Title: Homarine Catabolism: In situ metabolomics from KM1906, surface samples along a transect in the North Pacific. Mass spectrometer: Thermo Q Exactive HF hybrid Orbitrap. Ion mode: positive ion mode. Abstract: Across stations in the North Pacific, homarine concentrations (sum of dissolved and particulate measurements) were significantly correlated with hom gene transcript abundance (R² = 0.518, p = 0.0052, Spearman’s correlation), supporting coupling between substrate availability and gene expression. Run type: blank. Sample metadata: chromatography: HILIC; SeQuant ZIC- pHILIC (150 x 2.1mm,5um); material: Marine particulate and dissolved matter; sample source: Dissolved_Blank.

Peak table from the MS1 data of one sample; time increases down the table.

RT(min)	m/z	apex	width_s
12.88	210.040	1.9e4	10
12.88	179.011	1.7e4	28
12.88	164.921	1.6e4	7
12.88	302.882	1.6e4	18
12.90	396.916	1.2e5	106
12.90	300.885	7.8e4	77
12.90	122.007	5.3e4	68
12.90	120.973	4.2e4	97
12.90	275.928	3.9e4	79
12.90	280.900	3.2e4	36
12.90	274.894	3.1e4	39
12.90	296.918	3.0e4	43
12.90	416.847	2.2e4	31
12.90	482.837	1.9e4	91
12.90	288.290	1.6e4	17
12.90	313.983	1.6e4	8
12.91	144.928	1.3e5	96
12.91	78.956	3.9e4	103
12.91	300.977	2.4e4	38
12.91	278.995	2.1e4	36
12.93	315.921	4.2e4	64
12.93	77.039	3.1e4	25
12.93	556.843	2.0e4	54
12.93	252.046	2.0e4	42
12.93	329.280	1.8e4	38
12.93	218.895	1.7e4	33
12.93	153.091	1.6e4	7
12.94	298.909	2.2e4	45
12.94	369.135	1.6e4	21
12.96	140.959	7.5e4	84
12.96	401.887	5.0e4	94
12.96	268.893	4.9e4	79
12.96	457.880	2.4e4	94
12.96	202.934	2.2e4	42
12.96	212.033	1.9e4	39
12.96	184.920	1.6e4	41
12.96	208.935	1.6e4	13
12.96	139.988	1.6e4	24
12.98	240.919	6.1e4	76
12.98	478.866	5.3e4	90
12.98	299.943	2.2e4	35
12.99	356.881	6.9e4	64
12.99	129.957	2.2e4	68
12.99	227.290	1.8e4	81
12.99	381.881	1.7e4	13
13.01	234.918	1.1e5	79
13.01	422.870	4.4e4	87
13.01	380.859	2.2e4	43
13.01	398.913	1.9e4	103
13.01	502.881	1.9e4	81
13.01	473.898	1.9e4	39
13.01	250.892	1.8e4	38
13.02	168.946	1.2e5	94
13.02	469.939	3.6e4	102
13.02	411.056	2.5e4	9
13.02	314.886	2.0e4	71
13.02	383.877	2.0e4	20
13.02	316.955	2.0e4	63
13.02	274.937	1.7e4	46
13.02	477.869	1.6e4	74
13.05	170.154	1.7e4	62
13.05	620.781	1.6e4	10
13.07	131.163	1.7e4	33
13.10	230.248	1.8e4	44
13.13	184.024	2.4e4	24
13.13	181.011	1.7e4	8
13.15	141.051	5.4e4	177
13.15	156.029	2.9e4	12
13.19	402.884	4.0e4	71
13.19	476.891	1.6e4	11
13.21	96.958	7.5e4	97
13.23	76.076	1.9e4	25
13.26	304.900	3.4e4	22
13.26	191.988	1.7e4	11
13.27	86.097	3.4e4	26
13.27	97.051	3.0e4	11
13.27	234.040	2.5e4	19
13.27	144.081	2.2e4	19
13.27	122.060	2.0e4	12
13.27	97.085	1.8e4	35
13.27	109.076	1.8e4	107
13.27	181.011	1.7e4	23
13.27	380.900	1.6e4	27
13.29	96.045	9.0e4	15
13.29	96.056	7.3e4	14
13.29	97.040	7.2e4	23
13.29	85.052	6.0e4	7
13.29	120.056	5.8e4	9
13.29	137.057	4.4e4	6
13.29	69.045	4.0e4	13
13.29	123.056	3.9e4	17
13.29	70.041	3.3e4	8
13.29	84.056	3.2e4	21
13.29	124.051	2.8e4	30
13.29	107.061	2.8e4	7
13.29	334.090	2.6e4	45
13.29	73.040	2.1e4	7
13.29	333.056	2.1e4	48
13.29	135.067	1.9e4	11
13.30	277.098	2.6e4	36
